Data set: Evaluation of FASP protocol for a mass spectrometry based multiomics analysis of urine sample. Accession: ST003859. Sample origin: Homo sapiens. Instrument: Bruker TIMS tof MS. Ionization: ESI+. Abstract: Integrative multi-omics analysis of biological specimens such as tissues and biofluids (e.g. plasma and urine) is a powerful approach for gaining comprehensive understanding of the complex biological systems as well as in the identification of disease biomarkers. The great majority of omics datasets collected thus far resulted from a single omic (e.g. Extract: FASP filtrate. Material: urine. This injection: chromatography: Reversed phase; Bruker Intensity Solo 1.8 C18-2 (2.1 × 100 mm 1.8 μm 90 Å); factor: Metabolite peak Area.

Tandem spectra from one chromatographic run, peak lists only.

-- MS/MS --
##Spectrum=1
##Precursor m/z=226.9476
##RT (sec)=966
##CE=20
               m/z  RelativeIntensity
-------------------------------------
           44.8152                107
           45.0330                999
           45.0425                357
           62.6823                107
           63.1586                107
           72.4708                107
           76.3686                107
          109.0987                606
          114.4016                107
          130.5017                107
          130.5915                107
          136.4592                107
          138.3476                107
          140.9031                107
          186.5695                107
          215.6857                107

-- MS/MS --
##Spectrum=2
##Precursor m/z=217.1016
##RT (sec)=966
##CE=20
               m/z  RelativeIntensity
-------------------------------------
           57.0698                999
           79.1068                176
          146.0636                627
          148.9208                176
          172.9360                176
          203.1793                176

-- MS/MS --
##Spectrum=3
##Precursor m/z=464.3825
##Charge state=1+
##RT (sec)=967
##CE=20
               m/z  RelativeIntensity
-------------------------------------
          114.0635                 26
          150.1006                 39
          186.0830                 27
          213.7685                 12
          228.0574                  7
          240.0065                  7
          258.2629                 23
          264.2646                 20
          279.0611                  9
          292.3568                  7
          303.1477                  7
          320.0857                 11
          327.8812                  7
          337.1613                  7
          364.1804                 20
          367.3254                  8
          375.2653                 27
          386.9511                  9
          387.0703                 36
          405.0866                 39
          414.7915                 24
          464.3830                999

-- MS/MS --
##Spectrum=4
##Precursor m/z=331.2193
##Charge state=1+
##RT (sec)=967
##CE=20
               m/z  RelativeIntensity
-------------------------------------
           79.0956                 74
          247.2092                303
          331.2202                999

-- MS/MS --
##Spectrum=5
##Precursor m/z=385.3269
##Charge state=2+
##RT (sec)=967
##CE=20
               m/z  RelativeIntensity
-------------------------------------
           43.0535                406
           46.3153                 46
           50.1926                 46
           53.0196                 46
           58.7973                 46
           66.0169                 46
           69.0675                 91
           69.9483                117
           83.3963                 46
          110.0725                223
          121.6725                132
          124.9976                487
          164.0375                401
          184.0712                999
          236.2332                233
          262.2468                 96
          262.2639                127
          264.2655                837
          313.2462                101
          387.2100                294
          387.3008                142
          433.3075                117

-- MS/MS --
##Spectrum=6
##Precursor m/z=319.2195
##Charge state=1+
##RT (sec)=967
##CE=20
               m/z  RelativeIntensity
-------------------------------------
           87.1230                200
          112.8468                200
          176.8666                200
          192.9214                200
          222.0798                999
          245.8514                200
          256.7288                200
          272.7303                200
          319.2195                533

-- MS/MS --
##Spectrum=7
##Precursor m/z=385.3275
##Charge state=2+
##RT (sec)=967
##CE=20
               m/z  RelativeIntensity
-------------------------------------
           44.0496                173
           45.3958                 42
           50.1447                 42
           50.2795                 42
           55.0531                224
           57.9543                 42
           60.0757                397
           82.0646                434
           86.0946                290
           88.8345                 42
          177.1074                163
          184.0715                999
          184.0880                215
          185.0739                163
          236.2350                173
          262.2478                177
          264.2639                723
          265.2671                182
          265.2862                126
          340.3576                145
          430.2988                336
          447.3280                107

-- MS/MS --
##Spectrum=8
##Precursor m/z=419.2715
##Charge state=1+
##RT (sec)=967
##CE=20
               m/z  RelativeIntensity
-------------------------------------
           72.0446                 17
           72.9734                 17
           73.0809                 17
           82.0611                 17
           94.0537                 17
           94.1025                 17
           98.9824                103
          105.0698                 33
          114.9233                 17
          123.1185                 83
          149.1284                 58
          176.9081                 33
          184.0705                 37
          188.0059                109
          225.0999                109
          232.0637                 25
          247.2354                 64
          286.3521                 19
          333.1322                 49
          339.2825                 52
          375.2228                107
          419.2710                999

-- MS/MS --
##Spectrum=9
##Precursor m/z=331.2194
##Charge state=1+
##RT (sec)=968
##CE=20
               m/z  RelativeIntensity
-------------------------------------
           43.0537                378
           73.0447                504
          107.1275                 87
          146.0593                485
          163.1094                388
          171.0770                524
          199.0669                 87
          246.9635                359
          248.9267                 87
          265.0605                 87
          331.2186                999

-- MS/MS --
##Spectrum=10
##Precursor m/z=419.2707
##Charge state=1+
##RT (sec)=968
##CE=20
               m/z  RelativeIntensity
-------------------------------------
           52.9980                123
           83.0096                 41
           98.9820                 81
          110.1036                 40
          114.9802                 58
          172.0337                 90
          180.0311                 27
          192.1494                 13
          218.1789                 13
          243.2486                 13
          251.0531                 49
          293.1312                 54
          295.1266                 47
          311.2884                 28
          326.3973                 13
          334.1642                 59
          335.1708                 37
          341.2629                 57
          344.0416                 13
          398.4048                 13
          419.2703                999

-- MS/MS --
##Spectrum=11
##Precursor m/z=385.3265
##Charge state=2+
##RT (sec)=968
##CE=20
               m/z  RelativeIntensity
-------------------------------------
           53.8560                 46
           55.0542                430
           57.0681                589
           70.5780                 46
           71.0846                205
           81.1071                 46
           81.7994                 46
           84.1098                 46
           86.0975                205
           88.3744                 46
          102.6783                 46
          124.9973                230
          131.4965                 46
          136.8175                 46
          138.0654                184
          144.0247                 46
          163.5368                 46
          184.0707                999
          184.6979                 46
          264.2632                133
          266.9998                 72
          387.1544                256

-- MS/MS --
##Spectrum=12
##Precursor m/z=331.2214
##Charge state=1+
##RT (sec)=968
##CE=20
               m/z  RelativeIntensity
-------------------------------------
           48.9510                187
           56.0571                791
           66.9717                187
           75.0243                791
          106.0177                187
          118.9616                187
          129.9837                853
          148.0513                187
          154.0138                187
          189.9769                187
          255.9034                187
          279.3316                187
          310.2741                187
          331.2200                999

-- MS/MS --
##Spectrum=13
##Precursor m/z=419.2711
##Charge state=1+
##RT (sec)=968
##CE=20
               m/z  RelativeIntensity
-------------------------------------
           55.0655                 73
           61.0395                153
           67.0528                150
           73.0110                 23
           79.0537                150
           83.0105                130
           93.1080                 23
           95.0853                114
          134.1666                 23
          135.9788                 96
          148.9820                150
          195.1063                 23
          206.0074                 23
          240.9425                 23
          252.0935                 23
          267.8878                 23
          271.0588                122
          283.0794                 23
          374.2957                127
          376.2719                109
          417.1617                 54
          419.2702                999

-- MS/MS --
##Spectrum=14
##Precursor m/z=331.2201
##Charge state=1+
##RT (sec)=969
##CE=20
               m/z  RelativeIntensity
-------------------------------------
           51.9538                152
           57.0696                847
           67.0542                677
          132.0938                152
          149.0611                779
          171.1630                152
          212.8490                152
          241.9341                982
          253.8033                152
          258.8615                999
          260.7536                152
          263.0530                152
          331.2191                880

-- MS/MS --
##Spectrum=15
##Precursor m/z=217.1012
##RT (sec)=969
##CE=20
               m/z  RelativeIntensity
-------------------------------------
           61.9354                128
           90.0756                128
          185.1938                128
          203.9732                128
          217.1003                999

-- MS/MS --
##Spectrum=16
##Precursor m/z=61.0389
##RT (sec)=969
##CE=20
               m/z  RelativeIntensity
-------------------------------------
           49.1800                899
           49.7039                899
           52.4022                899
           54.9247                999

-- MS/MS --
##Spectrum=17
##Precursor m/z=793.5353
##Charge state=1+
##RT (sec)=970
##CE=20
               m/z  RelativeIntensity
-------------------------------------
           57.0676                147
          121.0954                 97
          124.9966                140
          125.0199                 86
          146.9795                296
          184.0710                999
          341.3009                191
          425.2084                108
          466.2313                 88
          597.4801                 79
          600.5502                 77
          606.5450                143
          607.5477                165
          613.5662                 88
          667.4787                241
          725.5427                367
          726.5458                176
          750.5643                 86
          781.6080                123
          784.5424                125
          784.5745                 86
          791.5582                112

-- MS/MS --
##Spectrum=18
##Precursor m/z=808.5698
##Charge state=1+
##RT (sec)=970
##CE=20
               m/z  RelativeIntensity
-------------------------------------
           86.0947                123
          124.9984                 45
          146.9794                213
          147.9801                 31
          184.0708                999
          601.5060                 32
          603.5278                 58
          624.4931                 44
          624.5596                 56
          625.5068                153
          625.5760                 31
          626.5145                 44
          626.5779                 50
          627.5806                 64
          652.5897                 36
          747.4816                 33
          749.4980                 48
          750.4905                 37
          750.5675                 43
          806.5527                279
          806.6213                 34
          808.5698                424

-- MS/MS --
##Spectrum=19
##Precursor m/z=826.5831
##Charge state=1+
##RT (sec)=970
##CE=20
               m/z  RelativeIntensity
-------------------------------------
          148.9839                 64
          162.9540                 71
          184.0708                999
          185.0744                108
          305.9762                 64
          306.9769                 58
          391.3189                 73
          410.1985                 73
          443.2449                 58
          476.3097                 89
          593.5376                 55
          599.4916                 76
          641.5018                 60
          642.5073                 66
          643.5223                 55
          723.4709                 61
          761.5413                 63
          810.5861                124
          811.5897                 74
          812.5944                 63
          824.5284                 54
          826.5863                133

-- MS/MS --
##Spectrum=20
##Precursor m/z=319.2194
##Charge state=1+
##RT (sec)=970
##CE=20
               m/z  RelativeIntensity
-------------------------------------
           45.0331                999
          109.1099                191
          143.9889                191
          185.9240                638
          245.2505                191
          280.7835                191
          280.8835                191
          283.8416                191
          296.7808                191
          307.0296                191
          319.2215                489

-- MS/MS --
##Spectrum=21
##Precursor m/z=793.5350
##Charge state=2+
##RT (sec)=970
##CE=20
               m/z  RelativeIntensity
-------------------------------------
           60.0804                373
           71.0730                323
          146.9790                318
          184.0697                999
          185.0743                234
          481.1968                224
          570.5133                403
          578.5217                249
          597.4724                234
          599.4968                408
          606.5507                537
          607.5394                253
          611.4985                303
          725.5494                343
          726.5411                393
          727.5549                323
          780.5415                477
          782.5640                388
          787.5903                249
          791.5629                263
          795.5929                308
          804.5392                268

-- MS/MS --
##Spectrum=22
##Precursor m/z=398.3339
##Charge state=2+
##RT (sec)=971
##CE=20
               m/z  RelativeIntensity
-------------------------------------
           43.0539                159
           45.0332                269
           57.0699                101
           60.0427                131
           61.0395                 77
           67.0528                 88
           71.0848                116
           82.0656                116
           94.0645                 97
          124.9983                146
          153.0087                 67
          184.0700                999
          185.8514                 58
          214.0663                114
          250.2508                 84
          262.2498                110
          263.2493                 56
          264.2661                164
          338.2233                 56
          369.7447                 58
          400.4049                 60
          614.6222                 90

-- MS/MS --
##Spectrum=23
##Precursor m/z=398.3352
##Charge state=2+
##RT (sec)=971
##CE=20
               m/z  RelativeIntensity
-------------------------------------
           43.0524                139
           45.0325                575
           55.0527                151
           57.0698                179
           61.0383                136
           74.7893                 99
           83.0837                126
           85.1012                134
           86.1018                 89
          107.0691                102
          110.0953                124
          124.9954                188
          134.0869                134
          184.0704                999
          185.0730                174
          262.2485                357
          264.2658                488
          276.0887                 99
          299.1577                 84
          318.1053                109
          339.1963                144
          612.5970                129

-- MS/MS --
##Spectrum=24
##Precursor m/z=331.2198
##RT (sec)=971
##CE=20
               m/z  RelativeIntensity
-------------------------------------
           43.9441                105
           44.0566                953
           55.0167                476
           69.0559                105
           69.9259                105
          111.1005                105
          135.8412                105
          141.8151                105
          246.8678                105
          257.1117                105
          267.1732                430
          281.9593                105
          285.0078                105
          286.7299                105
          331.2156                999

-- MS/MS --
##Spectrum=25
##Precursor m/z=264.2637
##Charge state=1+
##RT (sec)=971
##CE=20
               m/z  RelativeIntensity
-------------------------------------
           55.0179                642
          185.1253                642
          192.0788                999
          209.2687                642
          230.8239                642

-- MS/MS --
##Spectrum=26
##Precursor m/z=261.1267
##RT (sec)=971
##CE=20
               m/z  RelativeIntensity
-------------------------------------
           68.8784                 83
          101.9406                 83
          158.9704                250
          189.9985                 83
          226.0349                 83
          261.1301                999

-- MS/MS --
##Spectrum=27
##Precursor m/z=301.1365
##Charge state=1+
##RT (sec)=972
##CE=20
               m/z  RelativeIntensity
-------------------------------------
          124.0794                281
          127.0487                999
          159.8236                281
          187.0571                281
          195.9238                281
          251.9737                281
          275.8749                281
          297.9787                281

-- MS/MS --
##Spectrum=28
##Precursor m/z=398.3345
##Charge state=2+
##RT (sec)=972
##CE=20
               m/z  RelativeIntensity
-------------------------------------
           43.0534                693
           44.0492                134
           45.0328                887
           55.0540                235
           57.0681                164
           69.0690                145
           71.0848                108
           73.0268                175
           86.0960                183
           89.0571                164
           95.0714                186
          121.0652                123
          124.9974                418
          172.0343                171
          184.0715                999
          259.1136                242
          262.2477                108
          264.2667                347
          271.1488                142
          401.2179                265
          401.3222                171
          478.3211                157

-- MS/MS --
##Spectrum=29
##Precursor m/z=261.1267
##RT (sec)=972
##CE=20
               m/z  RelativeIntensity
-------------------------------------
           52.9212                117
           59.9235                130
           66.8971                117
          131.0826                337
          140.9625                363
          189.0249                117
          202.9016                117
          212.0976                117
          228.8176                117
          261.1282                999

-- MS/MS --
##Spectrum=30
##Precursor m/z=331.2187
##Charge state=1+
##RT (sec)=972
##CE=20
               m/z  RelativeIntensity
-------------------------------------
           40.9584                321
           80.9911                321
           97.9622                321
          139.0806                999
          140.9591                321
          172.9670                321
          220.7541                321
          233.2755                321
          260.7485                321
          263.1601                321

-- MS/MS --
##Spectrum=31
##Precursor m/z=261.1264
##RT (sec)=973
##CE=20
               m/z  RelativeIntensity
-------------------------------------
           45.0331                153
          189.1054                107
          194.8517                 37
          205.9353                 37
          236.2955                 37
          261.1266                999

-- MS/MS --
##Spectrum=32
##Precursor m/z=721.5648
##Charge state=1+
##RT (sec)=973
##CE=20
               m/z  RelativeIntensity
-------------------------------------
           81.0688                647
          124.9981                416
          184.0702                999
          185.0700                389
          224.0244                259
          287.2755                268
          333.1620                176
          351.2070                490
          353.2267                620
          353.2445                564
          355.2351                259
          542.4793                768
          544.8131                296
          551.4999                278
          583.4911                268
          620.4560                250
          666.4776                296
          677.2327                222
          719.5266                389
          719.5674                324
          719.7385                287
          721.5577                740

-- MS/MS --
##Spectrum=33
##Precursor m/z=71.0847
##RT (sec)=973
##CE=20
               m/z  RelativeIntensity
-------------------------------------
           48.3896                999

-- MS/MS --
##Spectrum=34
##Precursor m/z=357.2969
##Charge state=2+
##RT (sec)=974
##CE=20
               m/z  RelativeIntensity
-------------------------------------
           43.0533                411
           45.0333                302
           52.1715                 76
           54.5340                 76
           57.0720                344
           65.3596                 76
           85.1011                470
           98.7790                 76
          103.3547                 76
          106.3935                 84
          108.6638                 76
          158.0087                 76
          163.0302                294
          166.0584                311
          179.9441                 76
          184.0705                789
          189.6001                 76
          191.4050                 76
          213.9511                 76
          240.7229                 76
          264.2640                814
          359.2128                999

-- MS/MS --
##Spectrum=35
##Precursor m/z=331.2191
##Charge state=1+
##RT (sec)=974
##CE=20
               m/z  RelativeIntensity
-------------------------------------
           42.0234                191
          106.9942                191
          147.1462                191
          165.1631                829
          207.1686                191
          272.0559                191
          281.8960                191
          285.7938                191
          289.0339                191
          301.1855                680
          302.8824                191
          331.2204                999

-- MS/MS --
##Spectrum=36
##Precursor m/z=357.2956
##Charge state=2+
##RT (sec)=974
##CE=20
               m/z  RelativeIntensity
-------------------------------------
           45.0324                401
           57.0702                352
           64.1719                 74
           67.0452                410
           87.4695                 74
           92.2244                 74
          127.1478                369
          130.3743                 74
          184.0677                966
          185.6831                131
          199.5439                 74
          236.2369                352
          241.4697                 74
          244.6060                 74
          247.8865                237
          264.2643                999
          274.1418                328
          311.6876                 74
          335.3686                 74
          342.5913                 74
          379.2774                 74
          686.1423                 82

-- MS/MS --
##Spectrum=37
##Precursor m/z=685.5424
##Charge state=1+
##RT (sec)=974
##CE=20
               m/z  RelativeIntensity
-------------------------------------
           60.0452                268
          175.1443                195
          178.8032                 44
          257.2221                190
          259.2434                175
          264.2672                 93
          266.1055                 44
          281.0475                244
          287.0759                 44
          293.2389                 44
          308.2232                 44
          317.2085                102
          358.0018                 44
          366.9579                 44
          549.1017                 54
          590.4791                112
          597.2113                156
          615.9127                175
          645.4182                127
          652.5894                122
          683.4274                317
          685.5454                999

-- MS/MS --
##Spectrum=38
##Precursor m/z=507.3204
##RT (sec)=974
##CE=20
               m/z  RelativeIntensity
-------------------------------------
           45.0325                192
           48.1908                 31
           52.7247                 31
           60.0111                 31
           72.0420                161
           77.9674                 31
           86.1166                 31
          114.9570                 31
          127.0362                172
          133.9136                 31
          148.6294                 34
          150.5055                 31
          155.6743                 31
          156.6878                 31
          156.7783                 31
          158.2854                 31
          186.1301                151
          335.2280                106
          355.3037                 34
          367.3145                 96
          481.5492                130
          507.3242                999

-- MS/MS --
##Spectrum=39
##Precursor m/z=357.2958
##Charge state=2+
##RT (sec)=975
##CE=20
               m/z  RelativeIntensity
-------------------------------------
           40.7856                 57
           40.9021                 57
           43.0536                289
           45.0048                 57
           45.0321                509
           55.0528                371
           57.0690                641
           58.0635                729
           67.0538                408
           68.1590                 57
           69.5715                 57
           73.0282                383
           81.4699                 57
           82.0642                264
           87.0203                 57
          124.9955                251
          184.0702                999
          264.2624                308
          341.2283                113
          341.3031                245
          359.2164                358
          359.3260                220

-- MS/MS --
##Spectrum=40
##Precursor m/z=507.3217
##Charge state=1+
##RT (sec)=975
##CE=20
               m/z  RelativeIntensity
-------------------------------------
           53.0596                 72
           93.8679                 72
          120.0164                 72
          137.1670                 72
          142.0602                280
          207.0736                 72
          230.1084                160
          239.9286                 72
          325.2284                 72
          347.0977                 72
          365.0910                424
          366.0995                208
          367.3190                200
          368.2024                 72
          421.2134                248
          456.7406                296
          463.2627                296
          505.5776                 72
          507.3211                999

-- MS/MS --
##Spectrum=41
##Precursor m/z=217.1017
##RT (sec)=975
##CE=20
               m/z  RelativeIntensity
-------------------------------------
           58.9324                250
          111.9636                250
          117.0527                250
          121.0172                250
          162.8301                250
          172.2092                250
          182.1308                250
          200.2021                999

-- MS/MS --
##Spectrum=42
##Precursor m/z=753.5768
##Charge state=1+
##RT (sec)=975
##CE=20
               m/z  RelativeIntensity
-------------------------------------
           83.0907                106
          114.0673                115
          124.9972                153
          137.1286                121
          146.9801                551
          177.0504                112
          184.0704                999
          530.5367                144
          531.5316                106
          542.4855                451
          570.5090                380
          571.5196                312
          572.4652                186
          604.5322                103
          666.4703                112
          703.5700                124
          725.5452                292
          726.5465                127
          729.4790                106
          751.5260                150
          751.5708                150
          753.5740                575

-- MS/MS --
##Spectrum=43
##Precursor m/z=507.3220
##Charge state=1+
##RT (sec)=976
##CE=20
               m/z  RelativeIntensity
-------------------------------------
           43.0299                 49
          114.0893                120
          132.8572                 49
          188.0779                191
          245.1767                 49
          299.7993                 49
          319.2864                 49
          329.8878                 49
          336.3134                202
          381.2914                213
          384.3510                 49
          388.2371                 49
          393.2572                279
          419.7011                 49
          421.4223                 49
          428.1016                 49
          435.2332                136
          467.0352                131
          507.3199                999

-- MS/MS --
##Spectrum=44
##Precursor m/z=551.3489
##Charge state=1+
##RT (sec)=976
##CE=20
               m/z  RelativeIntensity
-------------------------------------
           56.9821                 54
           78.1118                 54
          111.9171                 54
          125.0549                297
          133.0852                202
          198.9670                178
          299.1248                 54
          319.0843                 54
          340.0303                 54
          390.0043                 54
          419.1609                238
          426.4967                 59
          435.8206                 54
          438.1106                 54
          465.2403                208
          468.0149                 54
          505.4575                 54
          549.4978                172
          551.3479                999

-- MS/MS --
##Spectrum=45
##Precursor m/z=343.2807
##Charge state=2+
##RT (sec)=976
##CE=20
               m/z  RelativeIntensity
-------------------------------------
           41.0367                200
           43.0538                 88
           45.0341                224
           57.0693                651
           60.5652                 36
           79.0525                260
           86.0944                156
           91.1499                 36
           92.4510                 36
           98.9809                152
          100.2088                 36
          124.9952                208
          125.0055                160
          184.0702                999
          184.1014                 40
          185.0247                 44
          185.0694                176
          243.8902                 48
          245.5248                 48
          256.2584                348
          264.2645                859
          265.2666                252

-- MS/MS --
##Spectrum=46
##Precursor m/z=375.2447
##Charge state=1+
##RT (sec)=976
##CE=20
               m/z  RelativeIntensity
-------------------------------------
           56.9133                  9
          107.0039                  9
          125.0161                  9
          131.9312                  9
          184.0685                 40
          193.1092                  9
          218.8643                  9
          236.2351                 50
          296.1255                 35
          296.3477                  9
          297.2332                 28
          375.2444                999

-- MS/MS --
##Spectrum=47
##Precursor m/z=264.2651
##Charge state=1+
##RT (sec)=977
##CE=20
               m/z  RelativeIntensity
-------------------------------------
           67.0436                999
           91.0523                639
          228.9175                180

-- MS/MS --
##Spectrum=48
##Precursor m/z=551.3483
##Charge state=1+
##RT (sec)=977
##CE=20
               m/z  RelativeIntensity
-------------------------------------
           60.0477                 44
           71.0844                250
          135.0546                 44
          136.0451                191
          158.9648                118
          184.1042                230
          200.8382                 44
          204.0764                 44
          217.0665                171
          268.3176                 44
          287.1460                127
          339.2835                181
          342.1435                 44
          377.8279                 44
          419.4435                 44
          447.5499                 44
          507.2899                132
          541.4770                 44
          551.3467                999

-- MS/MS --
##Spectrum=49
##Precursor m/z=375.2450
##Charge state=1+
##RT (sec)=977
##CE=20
               m/z  RelativeIntensity
-------------------------------------
           55.9428                  7
           78.0351                 39
          121.0617                 41
          164.1280                 21
          176.0687                 41
          208.1676                 27
          230.8668                  7
          240.9967                 24
          241.1773                 34
          251.9112                 16
          301.0197                  7
          327.7901                  7
          330.1620                  7
          335.7371                  7
          362.1324                  7
          373.1681                  7
          375.2445                999

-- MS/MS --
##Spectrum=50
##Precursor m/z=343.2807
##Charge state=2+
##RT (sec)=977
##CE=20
               m/z  RelativeIntensity
-------------------------------------
           43.0541                391
           45.0331                135
           46.9076                 25
           54.0130                 25
           56.0792                 72
           56.9346                 25
           57.0698                113
           60.0793                283
           71.0844                149
           86.0947                 61
          104.1047                 50
          123.1119                 85
          124.9992                270
          183.9915                 28
          184.0707                726
          185.0723                138
          185.8650                 50
          256.2584                 69
          256.2834                 61
          264.2645                999
          265.2644                394
          374.2463                179

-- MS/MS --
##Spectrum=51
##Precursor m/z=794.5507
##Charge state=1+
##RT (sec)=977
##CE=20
               m/z  RelativeIntensity
-------------------------------------
          107.0838                 69
          124.9989                 84
          125.0949                 92
          134.1012                 89
          146.9800                305
          184.0709                999
          266.2665                 62
          293.9962                 65
          447.2833                 74
          450.9441                 70
          542.4822                 79
          543.4911                 90
          589.5017                 67
          626.6009                 84
          654.5303                 64
          666.4695                 89
          667.4734                 72
          725.5473                238
          753.5761                112
          782.5538                181
          784.5679                 99
          786.5156                 64

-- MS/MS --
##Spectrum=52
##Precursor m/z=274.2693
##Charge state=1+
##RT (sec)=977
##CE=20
               m/z  RelativeIntensity
-------------------------------------
           50.9504                 97
           85.0522                 97
          100.1018                 97
          149.1549                 97
          159.2083                 97
          172.1370                 97
          195.1765                 97
          222.2770                 97
          241.8802                 97
          255.0141                 97
          274.2674                999

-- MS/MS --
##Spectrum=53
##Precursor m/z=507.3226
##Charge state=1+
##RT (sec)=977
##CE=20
               m/z  RelativeIntensity
-------------------------------------
           84.9725                 29
          185.0868                 29
          192.1015                 29
          226.1673                 29
          226.1909                 29
          259.1086                189
          262.2990                 29
          267.2143                 29
          279.8256                 29
          287.7527                 29
          347.0041                 29
          350.6676                 29
          353.0027                147
          358.8082                 29
          365.2978                 29
          394.2058                 29
          402.9225                 29
          421.2161                 86
          423.2148                109
          494.2413                 45
          505.3305                 77
          507.3217                999

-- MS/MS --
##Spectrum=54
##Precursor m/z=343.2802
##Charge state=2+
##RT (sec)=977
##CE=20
               m/z  RelativeIntensity
-------------------------------------
           41.0367                 92
           42.0344                230
           43.0524                150
           43.0573                150
           45.0322                192
           57.0689                515
           60.0796                334
           67.0399                269
           67.0542                161
           86.0975                204
          124.9972                135
          125.0947                177
          184.0702                999
          186.0714                146
          213.0742                108
          256.2599                154
          264.2649                607
          264.3040                 88
          265.2663                403
          302.0724                104
          345.2338                292
          346.0859                142

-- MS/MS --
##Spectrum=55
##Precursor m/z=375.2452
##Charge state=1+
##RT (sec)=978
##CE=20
               m/z  RelativeIntensity
-------------------------------------
           48.0633                 11
           65.0182                 51
           67.9217                 11
           78.8721                 11
          107.1405                 11
          144.8748                 11
          216.1802                 42
          246.0264                 11
          251.8166                 11
          262.9456                 35
          299.2825                 36
          317.0213                 11
          362.2394                 42
          375.2444                999

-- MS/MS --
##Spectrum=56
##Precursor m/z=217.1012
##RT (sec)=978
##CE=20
               m/z  RelativeIntensity
-------------------------------------
           44.0066                115
           56.9407                371
          103.9083                115
          134.1211                115
          140.1430                115
          217.0997                999

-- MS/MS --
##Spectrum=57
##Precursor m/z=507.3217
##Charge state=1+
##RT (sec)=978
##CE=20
               m/z  RelativeIntensity
-------------------------------------
           45.0334                113
          111.0409                 85
          165.9374                 25
          171.9473                 25
          243.1164                133
          257.8734                 25
          264.2621                138
          340.1259                 25
          346.6791                 25
          377.8340                 25
          421.2121                 93
          427.3118                 25
          444.7878                 25
          468.0521                 73
          507.3212                999

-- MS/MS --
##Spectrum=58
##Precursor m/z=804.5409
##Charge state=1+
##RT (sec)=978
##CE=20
               m/z  RelativeIntensity
-------------------------------------
           86.0950                148
          133.0996                 95
          146.9794                748
          166.0588                131
          182.0248                 99
          184.0699                999
          185.0756                176
          294.2817                 97
          542.4780                123
          601.5034                212
          603.5339                162
          619.5542                101
          621.4707                229
          622.4841                117
          623.4923                332
          624.5542                 93
          626.5824                105
          666.5917                125
          747.4824                186
          749.4999                103
          802.6348                218
          804.5370                615

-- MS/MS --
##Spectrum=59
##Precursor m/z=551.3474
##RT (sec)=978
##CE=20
               m/z  RelativeIntensity
-------------------------------------
          137.1781                 26
          175.1193                 97
          186.0841                108
          216.0922                 28
          287.1405                 88
          308.3258                 83
          309.6625                 26
          309.9857                 97
          310.9832                 26
          312.6707                 26
          340.1926                 26
          356.9825                 26
          413.1578                 48
          425.2150                125
          427.0421                 26
          438.7681                134
          509.5719                 26
          509.7990                 26
          541.4188                120
          551.3467                999

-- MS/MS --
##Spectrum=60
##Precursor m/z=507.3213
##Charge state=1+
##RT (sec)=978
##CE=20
               m/z  RelativeIntensity
-------------------------------------
           57.0685                 73
           62.0567                 29
           80.0040                 29
           90.9756                204
          168.0660                 29
          171.0576                 73
          197.0430                 29
          208.0133                 29
          213.0161                146
          259.2401                165
          261.9552                 95
          305.1460                 29
          337.2630                 76
          337.9958                 29
          340.2646                127
          363.6954                 29
          367.1506                 29
          371.2573                124
          384.2924                 29
          467.1651                 64
          475.3624                 64
          507.3218                999

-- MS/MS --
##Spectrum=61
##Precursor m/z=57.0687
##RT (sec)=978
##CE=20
               m/z  RelativeIntensity
-------------------------------------
           49.1437                999

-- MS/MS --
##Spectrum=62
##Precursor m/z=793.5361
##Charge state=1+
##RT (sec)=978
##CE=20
               m/z  RelativeIntensity
-------------------------------------
           44.0492                175
          109.0998                123
          146.9795                535
          173.1321                107
          184.0697                999
          185.0778                125
          456.2430                143
          529.3238                125
          542.4785                237
          599.4889                149
          600.4965                115
          602.5159                115
          611.5428                107
          612.5565                256
          623.4824                115
          666.4711                263
          725.5513                245
          726.5465                149
          780.5390                258
          783.5679                138
          785.5770                141
          791.5545                175

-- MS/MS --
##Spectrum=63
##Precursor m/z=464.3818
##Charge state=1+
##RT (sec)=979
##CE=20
               m/z  RelativeIntensity
-------------------------------------
          111.0791                 66
          127.0331                 66
          172.9256                 14
          180.9147                 44
          185.8831                 14
          300.2567                 14
          334.1634                 93
          363.4464                 81
          378.1944                 44
          391.2018                 32
          395.4301                 14
          405.2951                 33
          411.3105                 15
          412.4428                 14
          419.9845                 14
          426.2897                 59
          435.9517                 33
          464.3822                999
